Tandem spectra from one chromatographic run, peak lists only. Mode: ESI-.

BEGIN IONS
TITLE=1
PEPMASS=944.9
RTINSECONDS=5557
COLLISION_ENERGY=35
613.5 4
754.5 3
879.0 4
881.0 100
887.5 2
891.5 2
899.5 2
901.1 4
901.8 2
925.0 9
926.4 5
END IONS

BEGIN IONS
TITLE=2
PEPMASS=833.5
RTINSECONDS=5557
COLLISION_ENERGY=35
241.2 16
255.3 45
278.9 8
391.4 79
409.2 7
427.1 10
553.3 100
577.3 8
599.5 12
607.4 8
649.4 10
669.1 17
725.0 14
729.0 14
734.8 8
745.4 10
749.4 12
767.5 15
773.8 10
775.3 15
786.8 12
787.5 19
797.1 18
797.8 8
812.9 25
815.3 8
816.0 8
817.0 7
END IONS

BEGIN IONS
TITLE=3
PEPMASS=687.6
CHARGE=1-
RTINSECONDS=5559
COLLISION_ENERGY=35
567.9 5
615.3 2
627.5 2
637.0 2
641.6 100
643.7 5
651.3 4
669.1 3
669.7 3
END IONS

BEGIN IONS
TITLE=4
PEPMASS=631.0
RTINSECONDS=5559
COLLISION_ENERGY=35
219.3 27
281.1 100
297.1 26
319.3 32
331.2 74
334.4 20
355.5 14
370.5 24
376.4 16
381.0 30
418.5 22
431.2 96
445.4 27
481.2 38
507.6 20
556.4 23
563.1 16
571.6 43
572.4 17
583.9 25
585.4 24
586.8 40
593.3 19
594.8 31
595.5 34
603.4 21
612.5 100
613.4 99
END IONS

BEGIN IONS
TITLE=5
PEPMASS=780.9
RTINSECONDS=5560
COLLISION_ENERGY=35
275.2 15
331.2 15
381.1 19
481.0 23
493.4 13
518.7 16
524.3 31
581.9 31
608.7 18
617.3 18
627.3 19
641.3 20
669.1 25
676.8 14
693.4 13
716.7 16
718.5 21
721.7 14
734.0 20
734.7 20
736.1 13
736.7 13
740.8 13
744.4 24
752.2 29
760.8 29
762.6 100
763.6 21
END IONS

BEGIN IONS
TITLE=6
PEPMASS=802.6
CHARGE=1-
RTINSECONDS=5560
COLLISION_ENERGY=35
428.7 2
452.9 3
484.3 2
507.7 3
518.6 4
578.4 4
593.1 8
699.9 3
724.5 3
734.4 3
738.2 2
742.5 100
748.8 3
755.7 2
756.7 7
758.8 6
773.9 7
782.2 2
783.0 2
784.1 9
END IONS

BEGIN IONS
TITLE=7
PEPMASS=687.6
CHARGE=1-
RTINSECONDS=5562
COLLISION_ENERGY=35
383.6 2
495.3 3
599.1 3
635.4 2
641.0 12
641.7 100
669.0 3
669.6 2
END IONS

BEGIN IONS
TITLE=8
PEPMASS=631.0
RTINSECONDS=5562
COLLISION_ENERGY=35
239.2 10
255.4 9
279.4 12
280.9 37
281.9 10
329.0 9
331.1 20
332.1 22
334.8 13
381.0 40
382.1 18
431.2 30
447.5 13
472.1 17
487.8 16
501.2 10
529.1 11
545.6 10
556.1 11
571.7 16
584.2 35
586.5 19
587.6 13
594.8 13
610.9 11
612.8 100
613.6 31
628.0 9
END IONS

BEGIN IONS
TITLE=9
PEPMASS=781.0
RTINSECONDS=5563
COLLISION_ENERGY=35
269.0 7
281.1 13
311.2 16
331.3 15
346.2 23
369.4 7
376.1 18
421.1 8
440.3 13
508.4 9
530.9 17
534.9 9
539.5 13
559.8 11
628.7 7
631.0 14
712.4 7
717.3 14
720.4 20
734.8 30
736.4 37
737.4 14
743.0 11
745.2 6
746.9 11
762.6 100
763.4 31
781.3 14
END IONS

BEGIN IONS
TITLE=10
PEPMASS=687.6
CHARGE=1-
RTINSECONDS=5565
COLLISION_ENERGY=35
281.5 6
371.4 4
380.8 3
387.3 2
589.4 3
603.0 3
607.4 3
619.3 2
641.1 8
641.7 100
643.4 5
646.9 2
666.6 3
669.3 21
670.4 4
671.5 5
687.8 2
END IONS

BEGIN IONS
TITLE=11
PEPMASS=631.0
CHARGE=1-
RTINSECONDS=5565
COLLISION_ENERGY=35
214.1 18
219.1 19
258.2 27
269.0 41
281.1 100
282.3 21
331.3 35
336.3 19
339.4 34
341.4 32
381.0 83
430.6 26
431.2 19
485.4 36
509.5 18
533.3 17
566.3 21
567.8 23
577.4 18
578.3 31
584.4 17
585.2 42
587.2 46
594.1 18
601.6 24
602.3 28
612.3 52
613.4 90
END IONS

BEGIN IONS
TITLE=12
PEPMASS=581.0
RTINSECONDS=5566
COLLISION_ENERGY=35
280.9 40
283.6 8
285.3 12
319.0 13
324.3 10
331.1 18
381.0 34
411.2 12
441.4 9
453.6 8
466.3 11
483.5 15
492.1 8
510.9 8
512.3 10
513.1 10
518.6 22
519.6 23
521.2 15
522.0 8
523.5 13
536.3 27
537.3 18
541.3 7
545.4 7
561.0 8
562.5 40
563.4 100
END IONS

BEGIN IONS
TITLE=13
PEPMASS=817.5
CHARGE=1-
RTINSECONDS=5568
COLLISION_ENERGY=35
505.1 2
537.4 100
538.5 15
561.4 50
562.4 4
749.4 2
752.8 3
756.6 3
797.0 2
END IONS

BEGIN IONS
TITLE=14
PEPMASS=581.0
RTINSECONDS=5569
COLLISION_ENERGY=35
196.9 16
269.1 15
269.9 14
280.9 37
319.0 27
327.8 16
331.2 44
359.1 20
366.1 15
381.4 21
434.2 42
447.0 20
496.8 14
512.9 35
518.6 21
519.5 14
520.4 18
521.6 100
522.6 17
523.3 18
535.4 28
536.6 46
537.5 52
544.1 37
545.2 24
562.3 87
563.3 86
580.8 17
END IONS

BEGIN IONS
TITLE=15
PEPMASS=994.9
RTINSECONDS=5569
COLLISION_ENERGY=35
661.9 4
692.0 7
743.2 4
905.4 12
920.8 5
931.0 100
934.6 18
947.9 6
950.8 13
953.7 5
958.6 6
974.9 25
976.2 15
977.2 14
979.4 3
END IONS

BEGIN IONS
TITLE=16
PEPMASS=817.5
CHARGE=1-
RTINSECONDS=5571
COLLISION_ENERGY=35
281.0 2
411.4 3
466.9 2
537.4 100
538.3 8
555.3 3
561.3 42
562.4 4
625.4 3
649.0 2
734.3 2
749.3 2
757.6 3
771.3 5
773.6 5
798.2 4
799.5 6
END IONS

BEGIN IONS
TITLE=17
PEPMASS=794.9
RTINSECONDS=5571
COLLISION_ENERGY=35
464.3 2
537.9 4
730.9 100
748.6 32
775.1 4
776.5 4
777.5 3
END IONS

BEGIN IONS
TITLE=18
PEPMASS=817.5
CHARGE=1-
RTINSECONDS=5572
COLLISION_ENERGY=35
316.0 2
469.3 3
470.6 2
537.4 65
538.4 100
539.5 6
561.4 17
562.5 18
563.5 3
644.7 4
688.7 4
713.4 4
726.0 2
754.4 2
772.5 19
774.4 2
778.9 4
782.0 6
797.6 5
798.2 5
799.9 4
800.6 2
END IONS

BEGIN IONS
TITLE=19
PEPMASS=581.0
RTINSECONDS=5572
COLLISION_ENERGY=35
269.0 10
281.1 18
319.2 9
330.9 15
370.5 8
373.1 7
381.1 26
465.5 11
505.3 7
506.8 18
508.2 11
509.5 30
513.0 31
518.6 19
519.3 17
521.4 35
523.5 16
534.1 12
535.4 44
536.2 20
536.9 16
537.6 12
539.4 21
541.2 9
544.4 15
562.1 35
563.4 100
571.1 11
END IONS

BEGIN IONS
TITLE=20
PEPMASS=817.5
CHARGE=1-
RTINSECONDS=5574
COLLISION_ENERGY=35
487.8 3
537.4 100
538.4 14
555.4 5
561.3 40
562.0 9
562.6 4
687.2 5
703.8 4
747.4 2
757.2 3
771.6 2
773.5 5
781.7 2
796.9 3
799.5 4
END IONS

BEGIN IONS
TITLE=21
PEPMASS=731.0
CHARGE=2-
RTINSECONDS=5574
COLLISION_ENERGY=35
255.4 42
270.2 18
275.1 29
279.4 14
281.1 47
293.2 87
325.3 100
369.0 19
381.0 43
398.3 15
423.5 17
426.8 13
431.1 36
481.2 18
499.6 16
524.5 23
531.0 20
543.3 30
546.3 13
581.2 17
662.3 16
666.1 15
670.4 21
684.0 17
688.5 13
694.4 30
712.4 75
713.4 32
END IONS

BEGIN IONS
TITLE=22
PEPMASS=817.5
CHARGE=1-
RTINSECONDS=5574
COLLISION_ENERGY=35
280.4 4
281.2 6
406.1 4
420.0 10
455.2 4
488.5 5
537.3 88
538.3 100
547.6 4
561.4 53
562.5 30
563.4 19
580.4 8
610.6 5
630.7 4
636.5 9
654.3 7
750.8 5
752.9 4
755.4 4
758.0 4
759.2 5
772.4 52
778.9 4
782.6 10
788.4 8
790.2 13
796.9 8
END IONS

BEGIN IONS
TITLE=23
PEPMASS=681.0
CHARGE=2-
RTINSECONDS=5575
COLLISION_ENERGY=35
275.4 16
279.2 35
281.1 36
297.4 12
330.9 14
337.7 14
369.0 12
381.2 15
407.4 13
418.9 14
431.1 28
480.9 52
487.1 12
489.3 17
491.0 13
531.4 20
584.5 12
595.7 13
598.4 50
600.6 12
620.7 18
623.7 16
634.3 19
636.0 68
637.4 72
661.1 15
662.7 100
663.4 55
END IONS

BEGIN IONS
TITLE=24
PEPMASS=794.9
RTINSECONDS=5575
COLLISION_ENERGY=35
731.0 100
748.5 22
END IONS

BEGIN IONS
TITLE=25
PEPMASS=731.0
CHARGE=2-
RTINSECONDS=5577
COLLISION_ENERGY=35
219.1 36
255.2 39
281.1 45
284.8 13
293.2 72
325.4 100
331.2 56
339.2 14
380.9 13
431.1 41
435.1 16
462.4 11
481.0 13
531.0 11
555.6 13
581.3 29
627.1 24
640.4 19
657.0 39
669.2 26
686.3 22
687.1 22
687.8 18
692.4 17
711.0 14
712.2 15
713.3 56
730.9 15
END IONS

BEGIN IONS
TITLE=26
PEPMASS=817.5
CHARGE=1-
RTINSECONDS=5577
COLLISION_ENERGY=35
452.4 4
537.3 79
538.4 100
555.2 3
561.4 25
562.5 57
563.4 18
567.4 9
579.3 7
581.4 5
640.9 4
644.3 4
687.9 3
703.8 5
731.1 4
739.5 3
744.1 3
746.5 5
759.7 3
772.1 18
773.8 6
782.4 8
785.7 3
788.6 9
789.7 7
798.1 6
799.8 11
801.0 19
END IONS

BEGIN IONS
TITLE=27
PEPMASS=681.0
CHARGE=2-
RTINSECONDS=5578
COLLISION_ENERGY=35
230.9 7
255.5 8
267.9 12
279.3 16
280.9 15
331.0 11
362.0 7
369.0 7
423.3 9
431.0 15
435.4 8
448.2 8
454.2 11
481.0 9
552.0 7
577.2 13
578.9 9
580.2 7
591.8 13
606.8 7
613.2 7
622.6 19
637.0 9
644.3 25
661.0 24
662.5 100
663.5 29
680.8 7
END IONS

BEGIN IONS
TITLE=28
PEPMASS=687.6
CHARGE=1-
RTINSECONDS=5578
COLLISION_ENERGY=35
241.2 5
344.1 3
407.4 2
409.3 3
412.5 2
472.4 6
532.2 2
545.2 3
585.0 3
585.7 2
599.4 2
609.1 2
621.1 4
623.7 3
625.2 3
629.0 4
629.9 3
642.0 11
642.7 100
644.4 9
645.4 7
654.5 3
668.0 2
669.9 6
671.0 4
673.6 3
END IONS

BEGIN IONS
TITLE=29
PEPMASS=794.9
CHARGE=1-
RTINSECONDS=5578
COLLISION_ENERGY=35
715.6 2
730.9 100
748.4 26
762.5 3
775.1 3
777.5 4
END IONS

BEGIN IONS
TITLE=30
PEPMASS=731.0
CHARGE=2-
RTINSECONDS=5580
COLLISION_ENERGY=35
255.4 24
269.1 13
280.9 21
282.1 13
293.2 18
297.8 8
325.2 100
331.2 18
381.2 45
419.2 19
421.6 7
423.4 13
431.0 28
450.4 8
474.9 7
489.2 8
581.0 21
612.8 8
645.7 13
669.8 9
683.9 11
686.8 19
689.3 9
691.9 7
711.2 21
712.5 35
713.4 27
714.3 10
END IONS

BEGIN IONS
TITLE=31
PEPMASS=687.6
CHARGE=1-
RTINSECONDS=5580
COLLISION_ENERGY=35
396.6 3
420.2 3
432.3 3
437.8 3
443.2 7
490.3 3
562.4 3
572.6 3
581.0 4
585.1 3
603.9 3
614.5 3
619.8 4
625.1 9
630.5 5
642.0 23
642.7 100
644.0 9
644.9 6
652.3 5
656.2 4
667.1 3
668.2 8
669.1 12
670.1 10
671.3 4
672.5 5
682.1 3
END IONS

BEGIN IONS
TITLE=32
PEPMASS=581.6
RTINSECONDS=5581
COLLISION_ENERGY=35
271.4 12
281.2 28
331.1 29
379.6 6
381.1 31
409.8 7
415.0 6
438.9 5
439.5 9
447.4 5
476.1 7
479.6 19
493.4 7
507.5 5
513.5 16
519.4 14
520.1 9
521.4 22
523.5 16
527.1 14
537.5 49
545.4 17
547.7 10
553.7 9
561.1 15
563.5 100
564.3 12
581.3 19
END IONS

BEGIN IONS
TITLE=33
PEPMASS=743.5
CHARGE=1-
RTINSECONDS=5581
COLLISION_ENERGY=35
255.4 15
277.2 7
278.4 6
279.2 6
280.3 3
369.4 2
414.4 7
474.2 4
490.3 4
491.4 3
507.3 27
508.3 44
509.3 35
555.3 3
600.8 2
621.2 3
661.2 4
680.9 100
685.4 3
699.8 2
700.9 3
707.1 2
711.3 2
717.2 3
725.2 10
726.8 6
727.7 4
729.2 2
END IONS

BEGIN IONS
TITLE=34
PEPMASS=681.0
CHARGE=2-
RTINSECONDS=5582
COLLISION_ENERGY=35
219.4 18
279.3 15
280.8 23
331.1 21
381.1 16
418.9 13
431.1 13
435.4 19
439.2 23
450.1 14
479.3 35
523.3 23
536.7 17
588.7 13
608.5 43
616.6 18
619.7 42
620.8 17
625.4 14
634.4 34
635.9 58
636.8 31
637.5 20
645.6 83
647.1 32
650.0 13
660.7 47
662.7 100
END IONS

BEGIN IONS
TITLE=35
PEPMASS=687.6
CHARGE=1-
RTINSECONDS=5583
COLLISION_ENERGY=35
465.0 4
489.0 3
600.4 6
603.0 3
604.8 3
622.2 2
630.3 4
641.5 5
642.6 100
652.4 5
654.3 2
664.8 3
668.1 3
669.1 3
670.4 3
END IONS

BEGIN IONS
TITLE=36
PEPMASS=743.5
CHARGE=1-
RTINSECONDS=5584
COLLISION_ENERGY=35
255.3 11
256.3 4
277.3 2
278.5 5
279.3 3
280.3 10
281.5 3
409.5 3
412.5 3
413.3 2
415.2 3
487.2 4
507.3 29
508.3 36
509.4 41
681.0 100
689.6 3
699.0 6
700.7 3
701.9 9
709.6 3
724.6 5
725.2 7
728.1 2
END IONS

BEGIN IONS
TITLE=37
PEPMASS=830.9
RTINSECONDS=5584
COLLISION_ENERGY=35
255.3 86
331.0 63
371.3 26
381.2 28
391.4 81
393.0 28
421.1 42
431.0 47
448.6 28
496.0 23
549.2 26
553.4 76
571.7 26
623.6 26
624.3 30
646.1 23
740.9 79
756.9 33
770.1 100
770.9 24
777.0 51
778.5 24
783.0 48
784.8 52
786.9 39
810.9 32
812.1 36
815.3 49
END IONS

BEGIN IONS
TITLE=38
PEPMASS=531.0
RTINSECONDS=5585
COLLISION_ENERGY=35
168.8 20
173.0 11
219.0 14
242.0 19
265.1 14
269.1 15
270.1 12
281.0 26
327.5 16
331.1 100
336.9 19
381.2 35
399.1 11
403.5 15
424.6 12
432.5 25
438.4 11
463.6 22
471.0 23
486.4 19
487.6 25
497.6 17
499.2 11
504.5 13
511.4 19
512.3 84
513.3 74
514.3 19
END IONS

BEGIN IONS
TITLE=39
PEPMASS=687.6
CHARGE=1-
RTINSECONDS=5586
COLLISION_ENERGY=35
243.2 2
281.6 3
313.2 2
585.6 3
600.7 3
641.7 100
643.2 7
667.1 6
669.6 8
END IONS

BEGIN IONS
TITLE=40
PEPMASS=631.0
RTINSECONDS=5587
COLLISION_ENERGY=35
269.3 43
280.9 32
300.2 8
319.2 13
331.0 69
358.3 9
368.9 19
380.9 43
383.5 14
399.2 18
434.6 12
445.5 15
499.0 23
534.5 11
542.9 10
548.9 11
567.5 25
573.9 8
576.8 8
584.3 33
586.3 13
587.2 59
591.0 27
594.3 18
610.8 15
612.5 100
613.5 41
626.1 15
END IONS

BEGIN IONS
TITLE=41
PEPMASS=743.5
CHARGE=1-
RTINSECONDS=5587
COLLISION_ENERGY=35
255.2 15
256.3 14
277.3 3
278.2 5
279.3 3
280.4 4
337.6 4
393.1 3
413.1 10
414.2 5
415.3 6
465.5 6
467.0 3
489.8 4
507.3 22
508.3 76
509.4 37
649.2 4
677.4 4
681.0 100
685.2 4
699.1 6
700.8 4
705.4 4
709.2 8
725.1 9
726.2 5
727.5 13
END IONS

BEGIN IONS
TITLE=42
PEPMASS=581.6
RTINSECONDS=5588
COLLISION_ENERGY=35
281.1 46
319.1 9
331.1 33
353.2 8
369.3 9
381.1 12
383.2 8
391.2 10
395.5 10
431.2 16
435.5 17
457.7 9
477.4 14
479.6 9
485.5 8
507.5 13
519.0 13
519.6 8
521.6 26
523.5 13
527.3 11
535.4 41
537.2 54
545.2 20
562.9 39
563.6 100
566.5 9
581.7 12
END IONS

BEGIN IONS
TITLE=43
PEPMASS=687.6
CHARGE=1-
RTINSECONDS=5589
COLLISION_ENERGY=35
516.8 3
641.6 100
643.2 3
669.4 9
670.6 2
END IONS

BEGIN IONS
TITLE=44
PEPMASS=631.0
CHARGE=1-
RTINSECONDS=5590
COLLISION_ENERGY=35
281.1 20
297.3 17
331.1 57
339.5 20
342.4 15
358.6 15
381.2 22
431.1 32
461.5 18
481.2 20
513.3 32
536.9 28
543.6 14
584.4 73
585.1 13
586.5 19
587.7 20
591.2 24
592.5 38
593.4 18
594.5 24
595.3 13
610.3 49
611.1 33
612.4 100
613.4 55
621.4 13
622.4 42
END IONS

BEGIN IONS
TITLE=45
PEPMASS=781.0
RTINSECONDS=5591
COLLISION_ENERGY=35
281.2 42
331.0 19
380.1 5
381.1 5
431.2 6
448.5 6
453.4 13
480.9 6
495.2 14
498.0 7
572.9 8
581.1 15
652.5 9
681.4 6
715.0 6
716.0 6
717.3 16
720.1 6
722.1 10
733.3 7
734.9 14
736.1 13
736.9 6
737.5 14
743.1 6
744.5 41
761.1 8
762.5 100
END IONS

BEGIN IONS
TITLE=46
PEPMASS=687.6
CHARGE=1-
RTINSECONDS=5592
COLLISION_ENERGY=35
341.3 3
367.4 2
512.7 7
627.2 2
641.1 10
641.7 100
643.9 3
650.4 3
651.2 5
667.1 3
669.5 6
671.5 4
END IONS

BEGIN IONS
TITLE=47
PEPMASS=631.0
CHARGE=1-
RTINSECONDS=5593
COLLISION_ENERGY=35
281.2 28
318.9 26
331.1 84
341.3 19
372.2 14
381.1 40
383.6 23
431.0 36
447.2 12
451.3 16
473.4 27
480.8 52
497.3 19
507.2 12
529.6 14
550.5 14
556.4 24
571.8 23
584.7 46
585.5 12
586.4 29
594.4 36
595.5 18
598.3 14
603.8 12
612.2 100
613.2 50
614.6 12
END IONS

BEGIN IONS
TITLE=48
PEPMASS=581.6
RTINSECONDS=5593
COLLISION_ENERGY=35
268.8 7
281.1 26
331.0 14
332.0 6
347.5 7
381.1 11
385.0 6
403.6 6
451.8 9
465.3 9
467.5 6
477.4 9
493.5 6
505.7 6
507.5 9
512.1 10
512.9 11
519.3 17
521.4 9
523.3 7
535.0 23
537.5 32
539.5 14
541.0 7
545.6 18
553.1 9
563.6 100
564.7 7
END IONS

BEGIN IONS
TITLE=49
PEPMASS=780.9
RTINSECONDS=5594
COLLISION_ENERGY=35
257.5 9
269.2 18
332.2 10
333.1 12
339.3 12
393.5 10
431.1 9
434.2 9
450.0 10
464.6 11
495.4 9
553.6 26
579.9 9
581.1 27
590.4 12
634.8 12
691.6 8
692.3 8
700.2 8
707.4 10
720.8 22
734.4 28
735.3 13
742.6 8
744.3 55
762.6 100
763.5 40
774.0 13
END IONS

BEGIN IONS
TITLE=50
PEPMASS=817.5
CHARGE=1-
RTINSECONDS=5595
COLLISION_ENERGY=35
537.4 100
538.3 14
555.4 4
561.4 44
562.4 5
757.4 3
776.1 2
777.0 3
799.4 5
807.6 2
END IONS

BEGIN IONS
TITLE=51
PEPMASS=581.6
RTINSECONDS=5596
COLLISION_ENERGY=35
280.9 15
318.9 6
323.3 9
381.2 14
423.5 7
425.8 6
469.6 7
492.0 6
501.7 7
513.2 10
519.6 18
521.5 19
523.5 6
524.4 6
535.0 18
535.8 7
536.9 13
537.9 22
538.6 8
539.5 6
543.3 7
545.3 9
547.5 7
551.4 9
553.1 6
561.0 19
563.6 100
564.5 13
END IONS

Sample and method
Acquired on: LTQ-FT (Thermo Fisher Scientific)
Run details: blank or medium control
Title: LC-MS analysis of parsley
